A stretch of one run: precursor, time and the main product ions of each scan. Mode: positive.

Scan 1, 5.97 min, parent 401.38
Main peaks: 401.380

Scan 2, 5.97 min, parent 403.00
Main peaks: 403.000

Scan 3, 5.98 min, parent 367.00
Main peaks: 367.000

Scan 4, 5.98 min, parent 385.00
Main peaks: 385.000

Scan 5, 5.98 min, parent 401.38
Main peaks: 401.380

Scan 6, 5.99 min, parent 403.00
Main peaks: 403.000

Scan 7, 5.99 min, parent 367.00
Main peaks: 367.000

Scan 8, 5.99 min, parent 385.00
Main peaks: 385.000

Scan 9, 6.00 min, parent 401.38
Main peaks: 401.380

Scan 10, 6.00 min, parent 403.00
Main peaks: 403.000

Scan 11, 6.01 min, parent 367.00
Main peaks: 367.000

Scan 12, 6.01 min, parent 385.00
Main peaks: 385.000

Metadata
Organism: Mus musculus
MS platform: Thermo TSQ Quantiva
Treatment: choline-deficient high-fat diet (CDAHFD) for 8 weeks
Method: C4 analysis, targeted LC-MS
Genotype: wild type (TCF7L2 LoxP/LoxP control)
Material: Liver
Title: The Spatial Transcriptional Activity of Hepatic TCF7L2 Regulates Zonated Metabolic Pathways that Contribute to Liver Fibrosis
Repository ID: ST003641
